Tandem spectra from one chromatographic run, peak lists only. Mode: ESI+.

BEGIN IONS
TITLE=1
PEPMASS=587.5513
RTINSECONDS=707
587.549 999
90.976 106
158.966 97
315.188 65
156.993 63
585.511 53
191.069 50
522.999 50
163.000 48
189.050 47
193.084 47
261.073 47
419.219 43
135.003 41
226.949 40
END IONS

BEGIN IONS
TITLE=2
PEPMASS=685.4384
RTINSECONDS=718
685.435 999
156.991 124
106.964 73
161.018 67
163.001 66
158.965 60
175.035 59
200.952 59
683.630 58
123.041 58
219.036 57
197.079 51
217.084 51
END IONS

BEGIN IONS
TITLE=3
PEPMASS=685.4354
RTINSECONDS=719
685.433 999
683.631 103
158.963 100
156.988 94
226.950 79
148.983 74
231.061 71
181.083 66
115.964 53
550.986 53
224.099 52
174.013 50
END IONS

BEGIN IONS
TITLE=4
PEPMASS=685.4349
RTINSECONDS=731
685.440 999
226.951 87
123.041 80
163.002 69
295.155 68
90.976 62
134.019 58
170.963 57
END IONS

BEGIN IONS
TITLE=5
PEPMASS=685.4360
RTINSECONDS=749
685.437 999
683.425 59
267.123 48
683.619 47
158.963 45
195.098 45
209.080 43
307.136 42
483.257 42
END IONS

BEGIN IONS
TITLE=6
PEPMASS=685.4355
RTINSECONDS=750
685.438 999
683.645 67
117.958 57
123.040 55
132.985 53
90.979 43
257.082 40
395.205 40
END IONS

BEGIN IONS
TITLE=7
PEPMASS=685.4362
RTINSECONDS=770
685.438 999
683.638 81
683.435 65
134.998 64
237.110 64
137.059 54
161.019 54
189.051 54
175.040 48
226.952 47
END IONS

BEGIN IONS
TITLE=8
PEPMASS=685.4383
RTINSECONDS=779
685.435 999
181.079 63
197.078 61
226.948 59
683.645 56
64.980 55
158.961 50
END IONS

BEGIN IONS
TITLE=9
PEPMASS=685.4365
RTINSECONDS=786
685.435 999
107.968 116
156.990 69
191.031 61
140.971 60
683.443 60
90.979 57
137.057 49
304.979 47
END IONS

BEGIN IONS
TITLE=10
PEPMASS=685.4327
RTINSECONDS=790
685.439 999
226.950 109
158.965 89
209.078 83
132.985 71
683.587 66
265.105 63
683.623 56
90.975 54
179.066 54
339.150 51
369.188 49
123.042 48
147.002 46
248.985 46
175.039 44
295.183 43
END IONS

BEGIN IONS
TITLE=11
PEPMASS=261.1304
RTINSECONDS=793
261.130 999
245.151 94
220.174 47
259.113 47
132.989 46
161.098 45
91.053 40
END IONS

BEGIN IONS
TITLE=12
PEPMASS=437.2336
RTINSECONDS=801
437.235 999
435.222 242
184.889 89
163.072 70
148.982 68
80.948 60
156.989 54
82.946 52
231.060 51
379.168 47
END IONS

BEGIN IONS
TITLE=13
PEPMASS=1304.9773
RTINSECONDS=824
701.963 999
703.961 471
1304.967 215
622.026 148
711.956 148
683.950 144
704.960 105
685.954 98
702.963 96
623.030 71
713.941 60
644.007 59
701.872 50
END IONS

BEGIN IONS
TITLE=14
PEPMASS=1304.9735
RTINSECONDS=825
701.962 999
703.961 365
622.027 213
683.949 211
1304.985 139
685.953 129
702.967 127
711.951 81
1207.413 53
712.957 52
713.971 51
END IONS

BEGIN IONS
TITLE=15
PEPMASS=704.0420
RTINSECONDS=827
644.011 999
622.028 102
645.012 90
602.027 52
86.097 44
END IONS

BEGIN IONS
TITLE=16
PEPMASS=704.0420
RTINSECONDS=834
644.010 999
645.015 139
84.080 64
622.032 63
602.037 51
END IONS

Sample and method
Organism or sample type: Homo sapiens
Acquired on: maXis
Extract: ethanol-water (9:1)
Material: blood plasma
Clinical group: AIDS
Method: C18 reverse phase, positive ESI, Bruker maXis Impact HD
Project: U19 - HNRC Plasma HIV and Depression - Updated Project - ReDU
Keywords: HNRC, Plasma, HIV, Depression
